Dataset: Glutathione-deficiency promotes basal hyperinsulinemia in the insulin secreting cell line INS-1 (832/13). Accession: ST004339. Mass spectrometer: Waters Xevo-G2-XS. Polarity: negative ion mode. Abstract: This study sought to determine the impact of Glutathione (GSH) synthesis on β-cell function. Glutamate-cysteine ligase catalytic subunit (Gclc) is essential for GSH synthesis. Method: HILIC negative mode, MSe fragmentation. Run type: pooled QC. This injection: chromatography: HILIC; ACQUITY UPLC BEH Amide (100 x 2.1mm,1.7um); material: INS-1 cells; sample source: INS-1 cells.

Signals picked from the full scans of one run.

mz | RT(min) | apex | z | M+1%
320.243 | 7.86 | 1.6e5 | - | -
128.034 | 7.86 | 9.3e4 | - | -
883.077 | 7.86 | 8.4e4 | 3 | 145
445.940 | 7.86 | 7.7e4 | - | -
302.053 | 7.88 | 4.7e6 | 1 | 12
328.047 | 7.88 | 1.6e5 | - | -
1137.032 | 7.88 | 1.1e5 | 2 | 125
447.942 | 7.88 | 1.1e5 | - | -
302.369 | 7.88 | 1.0e5 | - | -
1187.560 | 7.90 | 3.4e5 | 1 | 82
587.132 | 7.90 | 2.3e5 | 1 | 18
791.369 | 7.90 | 2.0e5 | 3 | 128
1189.065 | 7.90 | 1.1e5 | - | -
582.116 | 7.90 | 7.7e4 | 1 | 21
521.983 | 7.90 | 7.6e4 | - | -
318.857 | 7.93 | 2.2e5 | - | -
238.891 | 7.93 | 1.7e5 | - | -
502.988 | 7.93 | 1.4e5 | - | -
313.922 | 7.93 | 1.2e5 | - | -
845.386 | 7.93 | 1.1e5 | 3 | 140
256.903 | 7.93 | 1.1e5 | - | -
384.985 | 7.93 | 9.4e4 | - | -
482.964 | 7.95 | 6.3e6 | 1 | 14
503.972 | 7.95 | 5.0e5 | - | -
402.992 | 7.95 | 5.0e5 | - | -
620.019 | 7.95 | 1.0e5 | - | -
298.912 | 7.96 | 3.2e5 | - | -
611.147 | 7.98 | 3.3e6 | 1 | 19
611.395 | 7.98 | 1.6e5 | - | -
305.067 | 7.98 | 1.5e5 | 2 | 22
1097.488 | 7.98 | 8.4e4 | 1 | 69
145.098 | 8.02 | 2.2e6 | 1 | 5
481.975 | 8.02 | 2.8e5 | - | -
307.152 | 8.02 | 2.4e5 | - | -
294.082 | 8.02 | 1.2e5 | 1 | 10
480.945 | 8.02 | 8.2e4 | - | -
773.198 | 8.04 | 4.4e5 | 1 | 25
521.983 | 8.04 | 1.5e5 | - | -
136.963 | 8.08 | 5.5e5 | - | -
172.958 | 9.49 | 3.3e5 | - | -
